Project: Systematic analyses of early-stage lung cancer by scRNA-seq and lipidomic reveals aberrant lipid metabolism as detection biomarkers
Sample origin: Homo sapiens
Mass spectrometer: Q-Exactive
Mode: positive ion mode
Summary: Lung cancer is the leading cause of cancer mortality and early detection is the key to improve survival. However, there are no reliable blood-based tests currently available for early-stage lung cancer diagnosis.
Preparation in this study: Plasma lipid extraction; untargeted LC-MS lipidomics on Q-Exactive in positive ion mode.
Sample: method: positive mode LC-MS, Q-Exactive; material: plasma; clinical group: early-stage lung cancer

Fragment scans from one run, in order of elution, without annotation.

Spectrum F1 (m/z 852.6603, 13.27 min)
60.0817:2
71.0737:2
86.0972:18
91.9282:1
104.1076:1
125.0002:9
146.9819:2
184.0738:100
185.0768:4
794.6075:12
795.6116:4

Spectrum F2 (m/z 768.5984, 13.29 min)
60.0817:3
71.0863:3
81.0708:4
86.0973:20
95.0864:3
104.1077:3
125.0003:9
146.9824:4
184.0739:100
185.0775:4
341.3058:3
627.5350:10
628.5368:3
768.5920:13

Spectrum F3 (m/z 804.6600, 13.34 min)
60.0817:3
86.0972:17
91.9297:1
104.1075:2
125.0003:8
146.9822:2
184.0738:100
185.0775:6
746.6077:13
747.6080:4

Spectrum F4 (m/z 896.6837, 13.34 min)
71.0738:2
86.0972:16
91.9299:1
98.9848:1
104.1078:2
125.0003:10
184.0738:100
185.0772:4
837.6130:1
838.6343:15
839.6357:5

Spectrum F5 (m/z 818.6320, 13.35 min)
57.0708:4
60.0817:3
71.0738:2
71.0864:5
85.1019:3
86.0972:21
91.9325:1
125.0003:9
146.9821:8
184.0737:100
185.0773:4
759.5290:4
760.5870:14
761.5891:4

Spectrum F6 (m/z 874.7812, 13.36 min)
67.0552:1
81.0706:1
86.0972:20
87.1005:1
88.1129:1
91.9311:3
95.0863:2
104.1075:1
125.0003:12
184.0739:100
185.0775:14
186.0784:5
786.6063:1
787.6055:2

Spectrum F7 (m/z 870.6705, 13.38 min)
71.0737:1
86.0972:18
91.9308:1
104.1077:1
125.0003:8
184.0738:100
185.0774:4
811.6064:1
812.6170:15
813.6218:5

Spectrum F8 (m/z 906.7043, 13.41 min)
71.0738:2
86.0972:20
88.1126:2
91.9325:2
98.9846:2
104.1078:3
125.0003:10
184.0738:100
185.0774:4
848.6536:15
849.6533:5
889.5515:3

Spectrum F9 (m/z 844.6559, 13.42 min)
59.0612:1
60.0817:3
71.0737:1
86.0971:17
91.9300:1
104.1075:1
125.0003:9
146.9819:1
184.0737:100
185.0773:3
786.6016:15
787.6068:5

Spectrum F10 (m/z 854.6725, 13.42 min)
60.0817:3
71.0738:1
86.0972:16
104.1075:1
125.0003:8
184.0738:100
185.0777:3
796.6224:14
797.6274:5

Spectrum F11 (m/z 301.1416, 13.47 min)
91.9280:2
91.9330:7
93.0578:2
102.0919:4
106.0659:13
111.9401:2
159.0104:2
177.9405:2
283.1745:2
301.1425:100

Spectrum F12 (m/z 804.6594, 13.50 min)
59.0613:1
60.0817:3
71.0738:1
86.0972:16
91.9306:2
104.1077:1
125.0002:7
146.9824:2
184.0738:100
185.0776:4
746.6072:13
747.6117:5

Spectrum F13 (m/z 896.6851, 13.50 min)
71.0738:2
86.0972:18
91.9317:2
104.1078:2
125.0003:10
184.0738:100
185.0772:4
838.6336:18
839.6362:6

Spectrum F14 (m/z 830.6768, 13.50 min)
59.0613:5
60.0817:3
71.0738:1
86.0972:16
104.1076:1
125.0002:9
184.0738:100
185.0773:5
772.6224:10
773.6254:4

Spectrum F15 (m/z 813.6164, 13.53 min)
60.0817:3
71.0738:1
86.0972:18
87.1005:2
91.9303:1
104.1075:2
125.0003:11
184.0738:100
185.0774:13
186.0782:3

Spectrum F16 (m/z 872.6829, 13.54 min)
67.0552:2
71.0738:1
81.0706:2
86.0972:17
91.9316:1
95.0863:2
125.0003:10
184.0738:100
185.0773:7
186.0782:1
813.6195:3
814.6319:11
815.6366:4

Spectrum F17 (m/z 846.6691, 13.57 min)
60.0817:3
86.0972:15
91.9311:1
104.1076:1
125.0003:9
184.0738:100
185.0776:4
788.6177:15
789.6230:5

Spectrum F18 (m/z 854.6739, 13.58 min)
60.0817:3
71.0738:1
86.0972:16
91.9320:2
104.1077:2
125.0002:9
184.0738:100
185.0778:3
337.2739:1
796.6228:13
797.6250:5

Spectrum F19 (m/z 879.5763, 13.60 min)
67.0551:1
86.0972:23
88.1129:2
91.9290:4
95.0861:1
104.1075:1
125.0002:9
146.9822:12
184.0738:100
185.0775:3
627.5365:3
810.5987:6
811.5983:9
822.6411:8

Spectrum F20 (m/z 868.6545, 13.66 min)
71.0738:1
86.0972:17
104.1076:2
125.0003:8
146.9826:2
184.0738:100
185.0772:3
810.6026:12
811.6278:3

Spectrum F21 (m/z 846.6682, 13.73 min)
59.0613:1
60.0817:3
86.0972:15
91.9315:1
104.1077:1
125.0003:7
184.0738:100
185.0775:5
787.5950:1
788.6175:13
789.6196:4

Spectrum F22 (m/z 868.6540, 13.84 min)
86.0972:21
88.1126:1
104.1075:1
125.0003:9
146.9820:3
184.0737:100
185.0780:5
810.6025:13
811.5925:4

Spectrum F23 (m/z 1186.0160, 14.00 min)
88.1130:2
91.0551:2
93.0709:2
95.0862:6
107.0861:1
184.0742:2
524.5799:5
591.4971:46
592.5020:10
617.5128:100
617.6208:1
618.5161:32
803.4285:4
821.3560:3

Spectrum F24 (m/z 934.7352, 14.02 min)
71.0739:2
86.0972:19
91.9293:2
104.1076:3
125.0003:11
184.0737:100
185.0776:3
876.6838:15
877.6885:6
915.6252:1
916.6345:2
917.5837:5

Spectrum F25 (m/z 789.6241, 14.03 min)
60.0818:3
71.0738:1
86.0972:17
87.1005:2
98.9848:1
104.1076:1
125.0003:10
184.0738:100
185.0774:15
186.0783:3

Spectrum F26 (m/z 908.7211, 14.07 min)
67.0550:2
79.0550:2
81.0708:3
86.0972:17
93.0705:2
95.0862:3
102.1283:2
104.1075:2
125.0002:10
184.0738:100
185.0771:4
613.4832:3
850.6699:16
851.6765:8

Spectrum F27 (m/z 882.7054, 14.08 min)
86.0972:19
88.1127:1
91.9301:1
95.0863:2
104.1076:3
125.0002:9
184.0738:100
185.0773:3
824.6551:16
825.6549:6

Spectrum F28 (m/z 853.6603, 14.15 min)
60.0817:4
71.0738:1
81.0706:1
86.0972:18
95.0863:1
104.1077:2
125.0003:11
184.0738:100
185.0775:5
367.3369:3
368.3394:1
853.6721:4

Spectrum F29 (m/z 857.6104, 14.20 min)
60.0816:4
81.0706:4
86.0972:18
88.1129:3
91.9333:3
95.0863:4
125.0004:11
159.1176:3
184.0739:100
185.0775:10
317.2090:4
363.2525:5
367.3363:4
821.5298:4

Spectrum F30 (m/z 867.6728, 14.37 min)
71.0737:1
86.0972:18
88.1127:3
91.9331:2
102.1286:2
104.1077:1
125.0004:12
184.0738:100
185.0775:3
867.6729:3

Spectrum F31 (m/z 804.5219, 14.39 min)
60.0817:4
81.0708:2
86.0972:19
87.1005:4
95.0863:3
125.0003:11
159.1170:2
184.0738:100
185.0774:24
186.0782:11
367.1808:3
367.3371:5
385.3471:9
403.3127:3

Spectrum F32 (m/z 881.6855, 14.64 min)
71.0738:2
81.0706:1
86.0972:17
87.1004:1
88.1130:2
91.9322:2
95.0862:1
104.1076:2
125.0003:12
184.0738:100
185.0775:6
186.0783:2
367.3376:1
881.6952:4

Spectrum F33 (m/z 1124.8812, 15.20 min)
86.0972:17
88.1129:1
91.9313:1
98.9849:2
104.1076:2
125.0003:10
184.0738:100
185.0774:3
544.3410:20
545.3436:4
766.5752:12
767.5764:3

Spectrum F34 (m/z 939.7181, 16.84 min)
67.0551:3
80.9486:100
81.0704:3
91.0548:3
91.9339:3
95.0861:8
102.1282:4
599.5016:8
765.1085:2
855.7368:3
861.1194:2
881.7561:63
882.7587:27
939.7126:9

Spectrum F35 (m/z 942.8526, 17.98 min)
66.0556:4
66.0956:5
76.8721:5
88.1129:100
91.9287:6
99.0438:4
271.9157:5
274.0763:5
361.2916:6
503.7176:5
942.8473:24
